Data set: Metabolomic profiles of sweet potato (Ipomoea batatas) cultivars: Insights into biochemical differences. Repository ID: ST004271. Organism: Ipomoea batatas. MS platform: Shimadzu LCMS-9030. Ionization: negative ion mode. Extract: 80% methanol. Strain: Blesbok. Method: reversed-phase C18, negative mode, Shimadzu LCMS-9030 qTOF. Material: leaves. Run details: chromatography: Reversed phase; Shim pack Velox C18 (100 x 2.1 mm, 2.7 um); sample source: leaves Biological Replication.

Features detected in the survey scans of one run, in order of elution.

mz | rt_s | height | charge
257.558 | 227 | 8.6e2 | -
516.587 | 227 | 3.2e3 | -
516.078 | 227 | 3.1e3 | -
516.396 | 227 | 3.0e3 | -
517.205 | 227 | 1.8e3 | -
518.247 | 227 | 1.3e3 | -
738.170 | 227 | 1.2e3 | -
513.204 | 227 | 1.2e3 | -
518.675 | 227 | 9.5e2 | -
518.702 | 227 | 8.6e2 | 3
516.805 | 227 | 2.6e3 | 1
517.731 | 227 | 1.8e3 | -
517.297 | 227 | 1.7e3 | -
335.077 | 227 | 1.5e3 | -
517.785 | 227 | 1.3e3 | -
511.093 | 227 | 9.2e2 | -
517.886 | 227 | 8.2e2 | -
518.761 | 227 | 8.0e2 | 2
517.055 | 227 | 2.1e3 | -
516.931 | 227 | 1.4e3 | -
515.515 | 228 | 2.6e3 | -
517.267 | 228 | 2.2e3 | -
516.445 | 228 | 1.6e3 | -
516.986 | 228 | 1.5e3 | -
518.610 | 228 | 1.1e3 | -
515.995 | 228 | 3.4e3 | -
516.774 | 228 | 3.3e3 | -
518.026 | 228 | 9.3e2 | -
516.874 | 228 | 1.7e3 | -
516.717 | 228 | 3.1e3 | -
257.057 | 228 | 2.7e3 | -
516.529 | 228 | 2.4e3 | -
824.240 | 228 | 2.0e3 | -
179.035 | 228 | 1.7e3 | -
927.262 | 228 | 1.5e3 | 1
516.956 | 228 | 1.1e3 | -
615.096 | 229 | 1.3e3 | -
517.091 | 229 | 1.9e3 | -
517.702 | 229 | 1.8e3 | -
451.089 | 229 | 1.7e3 | -
191.015 | 229 | 1.2e3 | -
517.342 | 229 | 1.0e3 | -
512.876 | 229 | 9.2e2 | -
516.637 | 229 | 2.8e3 | -
515.037 | 229 | 2.1e3 | -
135.045 | 229 | 2.0e3 | -
517.482 | 229 | 1.1e3 | -
981.273 | 229 | 1.0e3 | -
517.319 | 229 | 9.5e2 | -
899.272 | 229 | 1.9e3 | -
517.622 | 229 | 1.6e3 | -
178.996 | 229 | 1.4e3 | -
517.514 | 229 | 1.3e3 | -
518.645 | 229 | 1.2e3 | -
511.090 | 229 | 1.0e3 | -
747.219 | 229 | 9.1e2 | -
599.146 | 230 | 1.5e3 | -
512.966 | 230 | 9.6e2 | -
898.284 | 230 | 3.1e3 | -
516.029 | 230 | 1.9e3 | -
453.098 | 230 | 2.4e3 | -
465.145 | 230 | 9.2e2 | -
519.230 | 230 | 7.9e2 | -
898.302 | 230 | 2.4e3 | 1
411.134 | 230 | 1.7e3 | -
820.225 | 230 | 1.3e3 | -
977.234 | 230 | 9.8e2 | -
307.105 | 230 | 9.8e2 | -
809.212 | 230 | 8.0e2 | -
516.556 | 231 | 2.7e3 | -
985.292 | 231 | 9.5e2 | -
519.243 | 231 | 1.8e3 | -
499.147 | 231 | 1.3e3 | -
515.370 | 231 | 1.2e3 | -
289.075 | 231 | 2.6e3 | -
898.479 | 231 | 9.2e2 | -
643.034 | 231 | 8.0e2 | -
585.166 | 231 | 1.8e3 | -
495.105 | 231 | 8.8e2 | -
969.227 | 231 | 8.0e2 | -
614.097 | 231 | 3.3e3 | -
516.904 | 231 | 1.8e3 | -
553.095 | 231 | 9.6e2 | -
515.050 | 232 | 2.3e3 | -
919.104 | 232 | 2.1e3 | 1
512.099 | 232 | 1.4e3 | -
999.209 | 232 | 1.2e3 | -
565.251 | 232 | 1.1e3 | -
300.975 | 232 | 1.1e3 | -
967.292 | 232 | 9.4e2 | -
579.135 | 232 | 9.1e2 | -
753.174 | 232 | 8.4e2 | -
610.151 | 232 | 1.4e3 | 1
518.075 | 232 | 8.9e2 | -
415.128 | 232 | 1.7e3 | -
513.201 | 232 | 1.0e3 | -
517.595 | 233 | 1.8e3 | -
512.604 | 233 | 1.3e3 | -
353.185 | 233 | 1.2e3 | -
517.558 | 233 | 2.0e3 | -
